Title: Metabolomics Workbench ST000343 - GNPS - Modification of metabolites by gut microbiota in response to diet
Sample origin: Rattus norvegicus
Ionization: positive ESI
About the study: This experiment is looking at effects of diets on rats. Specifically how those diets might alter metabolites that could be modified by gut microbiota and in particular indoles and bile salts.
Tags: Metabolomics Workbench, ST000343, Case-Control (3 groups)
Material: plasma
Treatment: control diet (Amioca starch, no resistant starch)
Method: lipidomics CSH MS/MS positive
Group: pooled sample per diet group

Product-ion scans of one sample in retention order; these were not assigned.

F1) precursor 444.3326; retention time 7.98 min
45.0336 100% / 45.0654 11% / 71.0786 11% / 74.0381 13% / 89.0604 19% / 120.1446 24% / 121.0510 30% / 171.8324 21% / 233.1866 20% / 233.2328 13% / 289.1871 12% / 315.1889 17% / 355.0385 12% / 381.6799 14% / 395.2041 12% / 409.2745 13%

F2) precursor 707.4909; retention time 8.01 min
45.0467 100% / 128.0916 15% / 128.1435 15% / 227.9665 10% / 294.0087 9% / 337.6844 21% / 355.2982 8% / 395.0020 9% / 415.8780 17% / 440.3018 67% / 494.1721 9% / 495.2711 10% / 508.4184 21% / 521.3765 27% / 551.9388 12% / 553.2215 10% / 554.9116 8% / 608.3978 11% / 628.9706 10% / 658.5683 12% / 663.4442 12% / 672.9583 11% / 700.4578 9% / 707.4911 42%

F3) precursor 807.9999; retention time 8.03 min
58.0578 4% / 118.0884 4% / 129.9795 4% / 136.9333 5% / 172.8349 4% / 284.1274 4% / 285.8325 5% / 294.8396 4% / 339.3349 11% / 384.4453 4% / 389.2366 20% / 392.8246 4% / 411.3675 4% / 465.4132 5% / 482.3685 4% / 500.3590 4% / 548.9872 4% / 563.7685 4% / 586.0096 4% / 591.0069 5% / 686.1201 6% / 698.8166 5% / 700.9443 6% / 720.8671 4% / 722.2570 4% / 771.0787 4% / 787.9658 6% / 807.9929 100%

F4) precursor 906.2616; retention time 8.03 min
165.1369 17% / 178.9481 17% / 221.0816 77% / 274.2459 17% / 281.0420 22% / 306.9068 25% / 334.7015 22% / 346.9011 21% / 355.0669 100% / 401.9619 26% / 415.0409 20% / 423.7024 21% / 429.0800 41% / 429.1366 44% / 441.4305 17% / 464.2000 21% / 504.0813 49% / 529.8310 26% / 538.1400 37% / 538.7446 16% / 547.7094 16% / 627.5032 16% / 638.6499 20% / 655.1238 17% / 686.8876 19% / 737.5927 17% / 740.9312 17% / 804.8887 17%

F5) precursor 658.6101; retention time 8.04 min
45.0421 48% / 165.2104 46% / 177.1003 75% / 248.3112 49% / 277.7310 71% / 297.2065 43% / 332.7581 50% / 349.8733 54% / 360.6667 49% / 372.1300 65% / 381.7021 44% / 385.2340 48% / 388.4425 57% / 415.0557 59% / 455.4672 48% / 483.3074 76% / 485.2365 96% / 489.7768 61% / 496.9430 42% / 508.2660 52% / 534.5152 59% / 545.3500 43% / 581.2499 48% / 592.9127 48% / 611.3196 48% / 616.9708 48% / 624.4120 100% / 645.5707 61%

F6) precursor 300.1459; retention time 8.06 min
49.0087 8% / 66.0452 21% / 67.0527 25% / 67.0820 5% / 73.0977 4% / 80.0524 6% / 87.0596 5% / 87.0832 4% / 90.9688 27% / 93.0602 27% / 93.1051 5% / 105.0482 5% / 106.0631 100% / 108.0760 15% / 110.9165 4% / 116.8868 9% / 118.9916 6% / 146.0945 12% / 147.0273 6% / 175.1155 6% / 197.9431 4% / 208.0541 11% / 272.9630 4% / 282.1476 4% / 295.2922 4% / 295.7004 4% / 300.1445 25%

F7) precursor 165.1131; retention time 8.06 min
57.9080 100% / 57.9821 64% / 63.0233 67% / 63.0615 59% / 91.0552 60% / 125.0288 65% / 128.9774 60%

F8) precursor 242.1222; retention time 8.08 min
51.0219 46% / 65.0406 14% / 76.0590 10% / 78.0101 8% / 80.8873 7% / 82.0382 7% / 93.0560 24% / 104.0620 10% / 106.0666 100% / 112.1008 9% / 201.1157 8%

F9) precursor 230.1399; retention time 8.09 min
56.8938 9% / 87.0927 10% / 124.0811 13% / 146.0514 16% / 148.0847 100% / 148.1423 15% / 155.8231 16% / 176.9982 12% / 180.0874 21% / 189.1176 10%

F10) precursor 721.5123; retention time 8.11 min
59.0599 100% / 60.9851 18% / 72.9554 4% / 130.8631 4% / 144.9774 3% / 211.9435 4% / 260.2926 12% / 266.9233 4% / 304.8376 4% / 346.2234 6% / 379.4614 4% / 396.2135 3% / 413.8414 4% / 495.1819 4% / 523.3676 7% / 549.3647 4% / 662.1035 3% / 681.4943 4% / 682.3462 4% / 686.6951 15%

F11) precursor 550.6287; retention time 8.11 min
92.0183 12% / 94.0781 9% / 98.1038 9% / 107.9483 10% / 120.1196 8% / 139.0780 59% / 210.1453 20% / 277.1356 8% / 286.8193 12% / 286.9750 10% / 331.3949 8% / 350.8195 9% / 375.3433 11% / 382.0050 8% / 396.9570 11% / 412.1255 8% / 422.3997 10% / 439.1771 19% / 469.4127 10% / 528.3649 9% / 550.6320 100%

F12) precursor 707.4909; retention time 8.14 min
45.0451 100% / 46.0543 38% / 69.9644 5% / 78.9259 6% / 227.1797 18% / 241.9876 7% / 278.1021 6% / 289.8232 8% / 329.8920 6% / 334.8253 5% / 363.9525 5% / 368.3654 5% / 383.1423 9% / 389.2468 5% / 397.2029 6% / 417.3803 15% / 490.9670 6% / 495.2739 30% / 519.1627 10% / 540.6497 7% / 548.2070 5% / 595.5167 6% / 602.9024 12% / 618.3961 6% / 645.2230 7% / 646.8285 7% / 677.6582 5% / 707.4904 10%

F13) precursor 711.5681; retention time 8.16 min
50.0305 5% / 89.0569 6% / 89.9302 5% / 104.0572 8% / 153.0473 5% / 158.8863 5% / 195.7978 5% / 211.2422 5% / 213.9720 5% / 217.8801 5% / 221.8318 5% / 224.9569 5% / 234.7975 4% / 238.1715 6% / 280.7891 10% / 325.2089 41% / 343.2161 25% / 359.7950 5% / 382.7366 5% / 388.8432 6% / 423.7977 6% / 472.6922 5% / 523.3456 6% / 546.5815 8% / 650.6617 5% / 666.3726 7% / 674.4948 5% / 711.5652 100%

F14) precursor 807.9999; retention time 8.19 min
62.9841 13% / 128.0811 14% / 131.9032 12% / 140.0143 11% / 144.1764 12% / 175.9755 20% / 205.1253 13% / 214.8683 12% / 253.0137 13% / 293.1870 12% / 321.9341 15% / 396.8312 34% / 508.7199 27% / 519.9568 13% / 526.2806 12% / 543.6575 14% / 543.9605 29% / 583.9562 26% / 593.0500 29% / 635.2354 12% / 675.9680 26% / 676.0163 18% / 676.0620 16% / 676.1889 11% / 753.0223 12% / 774.8322 25% / 801.6414 16% / 808.0064 100%

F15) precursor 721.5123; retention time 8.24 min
59.0639 37% / 82.8886 5% / 98.0708 100% / 98.0982 53% / 98.1367 9% / 104.9367 5% / 179.9663 5% / 224.8277 5% / 250.2346 5% / 270.0386 5% / 317.9095 7% / 346.3687 5% / 389.1676 5% / 397.2539 5% / 478.0014 5% / 487.7580 5% / 507.4589 5% / 570.1007 5% / 602.8140 5% / 608.3828 14% / 654.2318 5% / 663.4412 9% / 676.4648 5% / 703.1050 5% / 710.3528 5% / 719.6041 5%

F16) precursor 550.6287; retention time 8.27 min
46.9390 6% / 117.8824 6% / 168.0961 7% / 174.9836 6% / 187.0718 7% / 218.7962 6% / 269.1704 9% / 333.7007 6% / 349.2606 7% / 351.7554 6% / 354.0430 6% / 360.0014 6% / 362.1953 6% / 368.2382 6% / 377.2482 6% / 467.5345 6% / 474.9167 6% / 533.6052 7% / 547.0167 7% / 550.6281 100%

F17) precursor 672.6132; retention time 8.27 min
83.8796 18% / 89.0563 100% / 89.0949 44% / 111.8924 18% / 151.1456 43% / 176.1418 68% / 257.8513 18% / 262.9539 22% / 272.3082 22% / 274.2548 20% / 288.2701 53% / 339.9631 19% / 347.2560 18% / 356.7304 21% / 369.3560 28% / 371.8497 48% / 381.9712 22% / 434.8295 18% / 442.5210 22% / 449.1997 20% / 449.9419 18% / 479.4604 28% / 602.3478 20% / 624.3887 42% / 626.4578 34% / 629.7766 18% / 638.1068 20% / 646.4583 31%

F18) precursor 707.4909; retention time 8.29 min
45.0451 100% / 63.9542 6% / 95.0778 12% / 106.9003 5% / 112.0505 5% / 154.1291 8% / 169.1246 6% / 226.0521 5% / 248.2525 12% / 327.0507 5% / 328.8192 19% / 369.3410 20% / 369.3790 8% / 379.6798 7% / 384.8499 16% / 421.0508 5% / 428.2318 16% / 439.1892 7% / 448.3000 6% / 521.8429 5% / 528.6025 6% / 543.1756 5% / 551.3513 16% / 607.3723 21% / 663.4564 17% / 680.9247 5% / 692.1824 6% / 707.4941 26%

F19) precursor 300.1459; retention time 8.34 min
45.0455 6% / 80.0985 4% / 81.0625 5% / 84.8876 4% / 90.9753 4% / 93.0632 7% / 106.0648 100% / 118.0303 7% / 118.0912 9% / 118.9917 20% / 142.0623 11% / 147.0240 7% / 147.0796 4% / 150.0309 8% / 164.0908 8% / 185.8244 5% / 189.1043 4% / 196.0465 4% / 228.0760 13% / 270.0958 10% / 300.1460 31%

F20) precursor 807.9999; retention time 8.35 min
74.0543 10% / 77.9995 7% / 110.0076 6% / 138.9815 8% / 184.0669 18% / 200.8367 6% / 234.1903 6% / 289.9399 6% / 350.2701 7% / 420.4459 6% / 472.5530 5% / 479.9613 7% / 490.7682 5% / 507.9674 5% / 599.8413 5% / 611.6738 10% / 624.7559 8% / 643.3992 5% / 657.1823 9% / 673.1069 7% / 673.2681 6% / 683.4438 5% / 732.5425 5% / 750.5140 5% / 779.2822 7% / 790.8375 7% / 804.3990 6% / 807.9939 100%

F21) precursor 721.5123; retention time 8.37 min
42.0378 10% / 50.9569 10% / 59.0601 100% / 71.0805 39% / 72.0403 9% / 175.1268 34% / 250.8708 10% / 271.8061 7% / 283.2502 8% / 308.2513 7% / 337.1655 7% / 363.6583 9% / 371.0341 7% / 397.2792 75% / 423.4811 10% / 444.4620 8% / 453.7401 7% / 495.1812 7% / 495.8589 7% / 529.0113 9% / 572.5305 7% / 647.9241 8% / 678.2863 11% / 680.1199 8% / 702.6882 8% / 710.3273 7%

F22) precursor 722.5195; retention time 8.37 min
59.0611 76% / 169.9322 11% / 238.9076 11% / 308.8217 12% / 321.1248 26% / 347.2853 21% / 384.7943 11% / 397.2683 100% / 397.3284 20% / 397.4446 12% / 398.2676 33% / 398.3224 16% / 421.3050 11% / 430.8979 11% / 461.1236 17% / 495.2616 67% / 521.5470 11% / 552.3538 29% / 554.0094 11% / 558.9641 11% / 560.7037 12% / 567.4018 11% / 609.5323 15% / 618.2266 11% / 621.8568 11% / 702.5870 11%

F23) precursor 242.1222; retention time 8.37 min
41.0485 5% / 53.0375 10% / 80.0421 5% / 80.0883 5% / 92.9614 5% / 93.0538 32% / 93.0834 11% / 106.0615 100% / 108.9419 4% / 150.0350 14% / 180.1804 8% / 185.1284 5% / 197.8282 5% / 197.9251 5% / 202.1666 8%

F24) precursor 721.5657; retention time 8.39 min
54.9482 3% / 59.0595 68% / 59.0858 6% / 94.1063 5% / 230.0685 6% / 234.8531 3% / 243.1261 3% / 347.2840 7% / 368.2334 5% / 369.6674 3% / 388.2979 5% / 397.2731 100% / 398.2733 5% / 406.3575 9% / 420.2103 5% / 439.2609 4% / 475.7166 5% / 489.2810 4% / 491.9782 4% / 510.1452 3% / 529.6110 4% / 551.3188 11% / 607.4474 4% / 714.1873 4% / 718.6035 4%

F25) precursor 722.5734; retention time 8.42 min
59.0625 19% / 59.0916 4% / 60.0839 23% / 163.1168 6% / 174.0148 3% / 186.1144 5% / 226.1039 3% / 324.8516 3% / 347.2913 15% / 355.2869 5% / 397.2680 63% / 397.3260 13% / 397.4461 3% / 398.2692 36% / 398.3512 6% / 399.2598 6% / 399.3976 4% / 423.6811 5% / 481.8887 4% / 523.5820 3% / 551.3279 15% / 585.3834 5% / 607.3993 12% / 607.9833 6% / 663.4521 8% / 663.5302 7% / 705.4054 6% / 722.5735 100%

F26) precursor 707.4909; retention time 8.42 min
45.0446 100% / 65.9773 12% / 79.9033 13% / 121.0276 10% / 160.0804 22% / 167.1976 11% / 168.2068 12% / 174.1065 10% / 192.0129 69% / 209.8077 10% / 229.2846 11% / 239.8953 15% / 267.7304 10% / 294.7820 10% / 335.7499 11% / 380.1324 11% / 494.1196 11% / 495.2701 11% / 551.3190 13% / 561.5198 10% / 595.4460 11% / 607.3701 21% / 651.0271 11% / 663.4479 26% / 676.0944 15% / 692.0148 12% / 707.4971 11%

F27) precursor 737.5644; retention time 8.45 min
243.0199 7% / 247.0463 5% / 270.1232 6% / 274.2624 5% / 281.2375 7% / 328.3607 5% / 339.9831 8% / 351.2711 5% / 363.2812 14% / 363.3304 7% / 394.2718 5% / 413.2447 22% / 428.1720 5% / 436.1605 6% / 441.8168 5% / 459.3494 6% / 462.8447 8% / 475.2449 22% / 534.6414 5% / 550.1318 5% / 578.2734 13% / 580.7507 6% / 601.2217 5% / 671.1274 5% / 682.6344 8% / 726.2609 5% / 737.5754 100%

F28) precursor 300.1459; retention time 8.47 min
45.9138 3% / 80.0427 4% / 89.0579 6% / 89.8817 3% / 90.9675 3% / 93.0558 39% / 93.0896 11% / 106.0665 100% / 106.1416 5% / 106.9611 6% / 108.0741 6% / 108.0924 5% / 118.9937 12% / 119.0187 6% / 122.0805 8% / 158.0676 12% / 186.9992 3% / 201.1205 3% / 256.8333 5% / 300.1504 12%

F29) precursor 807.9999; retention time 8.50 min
42.0258 41% / 43.9425 38% / 108.9181 53% / 265.8813 52% / 311.7404 44% / 326.3586 48% / 367.3064 38% / 368.8467 41% / 376.0586 46% / 390.4033 47% / 452.1877 41% / 495.8069 100% / 502.1219 41% / 510.3786 50% / 515.7129 41% / 543.8192 43% / 558.8147 41% / 584.3835 44% / 599.7784 63% / 625.3737 59% / 651.9213 38% / 730.5090 39% / 739.5711 63% / 774.1398 46% / 782.7177 44% / 785.0173 53%

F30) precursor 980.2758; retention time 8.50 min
147.0610 24% / 172.0559 15% / 207.0249 19% / 221.0740 67% / 226.7437 17% / 230.7774 33% / 233.2853 14% / 281.0564 65% / 281.1009 32% / 327.8091 16% / 332.1916 11% / 355.0757 21% / 370.8056 15% / 429.0898 88% / 429.1551 27% / 451.0519 12% / 473.5653 11% / 503.1023 100% / 563.0894 12% / 684.2853 13% / 690.8370 11% / 698.0281 15% / 779.8199 13% / 788.0294 14% / 935.7484 12% / 969.9786 12% / 974.4450 12% / 980.2767 22%

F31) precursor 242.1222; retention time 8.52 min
79.9457 28% / 79.9909 10% / 92.0453 11% / 93.0575 31% / 93.0802 9% / 106.0608 100% / 118.8471 8% / 134.0906 27% / 134.1347 21% / 147.0889 28% / 191.9826 8% / 232.0135 8%

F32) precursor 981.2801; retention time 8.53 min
101.9710 21% / 177.1127 18% / 207.0249 13% / 221.0875 31% / 281.0406 100% / 282.0481 24% / 283.2445 13% / 295.1216 24% / 296.1126 19% / 341.0197 45% / 342.0229 42% / 342.0683 16% / 355.0641 45% / 356.7288 19% / 416.0403 20% / 423.5142 14% / 429.0872 70% / 430.0998 38% / 503.1150 50% / 506.7387 19% / 516.5620 19% / 548.7931 16% / 559.3850 14% / 698.1708 47% / 802.8619 21% / 802.9262 13% / 803.0795 17% / 847.9405 20%

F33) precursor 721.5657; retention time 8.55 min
59.0628 70% / 60.0858 9% / 202.8037 6% / 243.9316 10% / 243.9863 5% / 381.2027 16% / 397.2762 100% / 397.3583 9% / 466.4535 6% / 499.2929 6% / 511.7209 5% / 547.9177 5% / 550.9365 10% / 602.8422 6% / 611.9800 6% / 614.0350 6% / 637.1066 5% / 644.9025 5% / 645.4558 17% / 713.5918 5%

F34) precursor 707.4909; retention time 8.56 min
45.0443 100% / 90.8908 6% / 135.1422 5% / 163.0987 8% / 170.7883 5% / 189.2312 5% / 236.1480 5% / 324.1217 21% / 380.7601 6% / 381.7022 8% / 383.9837 6% / 408.7969 10% / 417.9174 11% / 432.6648 7% / 477.7596 6% / 486.3684 12% / 500.3462 6% / 514.1750 7% / 530.0607 11% / 568.2780 8% / 605.6661 6% / 607.4037 22% / 642.7000 8% / 663.4338 8% / 673.5696 5% / 676.3453 6% / 703.3030 8% / 707.4876 9%

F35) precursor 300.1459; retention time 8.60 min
66.9841 5% / 69.0663 8% / 69.0786 5% / 77.0463 6% / 88.0489 10% / 93.0566 50% / 106.0616 100% / 107.0690 21% / 108.8510 5% / 108.9817 7% / 151.9890 7% / 152.9192 7% / 174.1209 6% / 191.8546 7% / 222.9710 5% / 223.1766 6% / 252.9912 9% / 264.1151 9% / 264.1703 7% / 282.1395 7% / 282.1974 5% / 300.1464 63%

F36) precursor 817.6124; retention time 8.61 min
45.9875 5% / 58.9437 5% / 120.9876 10% / 141.0616 5% / 177.1047 6% / 273.1152 6% / 338.0062 7% / 342.9418 5% / 358.2708 5% / 358.6835 5% / 377.7173 5% / 393.8952 8% / 401.2999 6% / 420.2690 6% / 461.0524 11% / 461.8058 10% / 466.5166 6% / 502.6621 6% / 591.9345 5% / 617.2703 5% / 676.9280 6% / 677.4519 5% / 735.5468 6% / 805.3477 5% / 811.8674 5% / 817.6145 100%

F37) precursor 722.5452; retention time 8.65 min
59.0601 100% / 60.0574 50% / 60.0824 26% / 100.9734 21% / 153.0336 22% / 172.8731 62% / 193.8255 24% / 215.0403 24% / 225.1157 63% / 333.9495 23% / 393.9984 31% / 397.2878 34% / 398.2736 58% / 403.9941 22% / 442.3028 22% / 477.9134 40% / 498.1902 22% / 517.9074 25% / 530.3076 31% / 551.6287 23% / 585.4807 22% / 607.3688 51% / 608.6107 21% / 621.8454 21% / 627.4448 23% / 663.4431 96% / 663.5187 58% / 696.4035 21%

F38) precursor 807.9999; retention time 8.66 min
48.0036 4% / 54.9522 5% / 127.8642 4% / 184.0770 10% / 218.8475 5% / 241.9533 4% / 242.8393 5% / 244.0403 6% / 255.3031 4% / 297.8972 4% / 322.3723 5% / 337.3098 4% / 361.7807 6% / 371.0716 4% / 390.1624 9% / 431.3762 5% / 452.0172 5% / 541.3031 4% / 639.6906 8% / 648.2346 4% / 673.3307 4% / 706.3079 4% / 717.4033 5% / 807.9981 100%

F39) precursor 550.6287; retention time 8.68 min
45.0453 62% / 46.0461 77% / 87.0435 100% / 89.8695 36% / 117.0496 40% / 139.9143 45% / 151.8273 36% / 181.9534 36% / 227.7393 36% / 256.1356 38% / 312.9130 33% / 320.1693 43% / 381.8031 35% / 399.9607 36% / 457.1113 36% / 474.8414 52% / 484.2879 39% / 497.8436 36% / 509.3024 35% / 525.3293 41% / 537.7936 35%

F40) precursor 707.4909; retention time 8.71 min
45.0452 100% / 45.0688 8% / 59.0578 7% / 105.1378 4% / 107.0429 3% / 126.9888 3% / 131.1126 5% / 207.7580 3% / 225.1333 4% / 234.1023 4% / 287.2361 12% / 295.0290 3% / 315.6622 4% / 330.0177 4% / 352.3701 3% / 357.1843 6% / 360.2198 4% / 380.8049 3% / 428.2374 5% / 454.0709 11% / 509.5225 3% / 532.5051 3% / 549.6744 5% / 584.9130 4% / 608.1196 4% / 663.5368 7% / 686.1202 3% / 702.7537 4%

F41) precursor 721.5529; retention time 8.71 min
59.0594 100% / 62.9204 4% / 78.0062 10% / 96.9407 5% / 120.1446 5% / 126.8723 6% / 138.8397 6% / 215.9358 5% / 320.7851 11% / 320.8381 5% / 326.9051 4% / 352.9418 4% / 358.6952 4% / 397.2771 64% / 398.2761 13% / 405.3581 17% / 405.4144 11% / 524.2532 4% / 552.8337 4% / 576.8277 4% / 602.0062 4% / 670.8299 5% / 694.5565 5% / 702.7831 5% / 704.3394 6% / 714.6360 4% / 715.3272 5%

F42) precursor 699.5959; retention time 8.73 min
57.0759 28% / 62.9920 12% / 71.0956 10% / 83.0812 16% / 105.0003 100% / 105.0454 12% / 107.0145 9% / 141.0752 8% / 153.1618 22% / 198.1522 17% / 202.9901 12% / 205.1910 8% / 216.9274 14% / 241.2752 9% / 247.7782 9% / 301.2870 10% / 316.8808 15% / 340.7258 10% / 376.8361 9% / 383.2979 15% / 431.9600 9% / 470.0219 12% / 487.4785 9% / 577.7513 9% / 623.3199 9% / 645.7769 8% / 681.2484 9% / 696.2148 11%

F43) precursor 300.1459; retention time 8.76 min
67.0456 8% / 72.0825 6% / 92.1000 5% / 93.0583 41% / 93.0947 10% / 93.1261 4% / 106.0677 100% / 108.9721 14% / 109.0649 16% / 126.9943 5% / 146.0817 4% / 184.9010 6% / 208.0577 21% / 236.0995 17% / 236.1601 6% / 263.2480 5% / 282.1364 22% / 284.0245 4% / 290.3223 10% / 300.1425 25%

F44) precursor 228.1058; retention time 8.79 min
51.9582 11% / 66.0447 82% / 77.0358 24% / 78.0317 52% / 92.0438 21% / 93.0575 100% / 106.0671 97% / 135.1149 11% / 145.0744 65% / 168.8482 12% / 179.8275 12% / 180.0524 12% / 207.1696 21%

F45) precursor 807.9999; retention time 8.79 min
71.9285 4% / 87.8714 4% / 128.0772 9% / 184.0704 11% / 185.8557 5% / 308.2364 4% / 340.8743 5% / 353.8488 5% / 366.1973 5% / 376.3123 7% / 393.0183 4% / 409.9591 4% / 458.3035 4% / 465.0049 5% / 503.7697 4% / 504.1307 5% / 529.3109 5% / 574.8286 4% / 601.0950 7% / 640.5458 14% / 676.0144 7% / 694.9783 4% / 700.5499 4% / 731.1143 7% / 752.4078 5% / 765.1417 5% / 777.2818 4% / 808.0021 100%

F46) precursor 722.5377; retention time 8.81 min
42.9431 6% / 59.0613 100% / 66.0522 7% / 68.9246 7% / 164.0391 6% / 166.8096 6% / 218.1084 7% / 263.0056 7% / 352.0362 8% / 362.9835 7% / 365.8344 6% / 379.1481 6% / 397.2707 33% / 397.3319 12% / 398.2722 48% / 402.8038 14% / 419.2692 6% / 425.3110 7% / 468.7906 7% / 495.2458 7% / 496.2669 8% / 498.3952 7% / 513.2505 7% / 530.8616 10% / 660.3841 6% / 663.4314 24% / 675.9276 7% / 697.5122 6%

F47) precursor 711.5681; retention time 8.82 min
89.0597 54% / 89.0854 18% / 93.1053 11% / 94.9771 8% / 133.0404 8% / 166.1648 8% / 182.7915 8% / 206.8896 8% / 229.0590 8% / 234.7886 10% / 258.1378 8% / 273.1996 9% / 279.8039 11% / 299.6845 8% / 343.2119 8% / 343.2630 8% / 344.2660 26% / 384.9864 16% / 399.7772 10% / 411.2163 9% / 430.4336 8% / 438.7438 8% / 513.2339 8% / 594.5645 8% / 641.9150 8% / 643.9686 8% / 706.8143 9% / 711.5660 100%

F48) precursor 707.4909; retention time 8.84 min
45.0449 100% / 71.0841 17% / 72.8760 14% / 103.0509 19% / 103.0904 7% / 103.1327 5% / 189.1631 27% / 189.1965 8% / 219.7572 4% / 253.3058 4% / 414.8109 4% / 444.2543 4% / 485.8940 4% / 514.7737 4% / 607.3617 4% / 607.4044 4% / 608.1042 4% / 608.3837 6% / 631.1033 4% / 632.5615 4% / 633.4141 5% / 635.7289 6% / 653.6382 4% / 663.4263 8% / 663.4761 8% / 664.4504 11% / 670.9278 4% / 683.0233 4%

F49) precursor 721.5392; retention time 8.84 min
51.9291 5% / 59.0616 100% / 74.0632 4% / 163.1131 4% / 171.9748 5% / 176.0132 4% / 190.8219 4% / 252.0031 5% / 311.0788 6% / 315.1826 4% / 333.6795 4% / 347.2863 5% / 369.0161 4% / 397.2723 49% / 407.9837 5% / 465.9832 4% / 501.6708 11% / 541.7697 4% / 542.1967 5% / 547.4935 4% / 565.9548 5% / 624.1517 4% / 637.3519 5%

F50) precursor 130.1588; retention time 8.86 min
41.0426 100% / 46.1398 29% / 62.5327 14% / 77.0441 14% / 86.1571 14% / 98.1608 16% / 112.5315 12% / 115.8336 25%

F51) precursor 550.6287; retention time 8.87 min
89.0584 23% / 89.0862 7% / 93.1112 5% / 184.9646 5% / 210.2157 4% / 247.7240 5% / 252.9159 4% / 260.1997 5% / 272.6973 5% / 283.8138 13% / 355.6678 4% / 366.0903 4% / 375.0002 9% / 389.4110 4% / 410.0394 4% / 417.7770 5% / 483.9339 5% / 504.6082 6% / 510.4427 5% / 536.9396 8% / 550.6207 100%
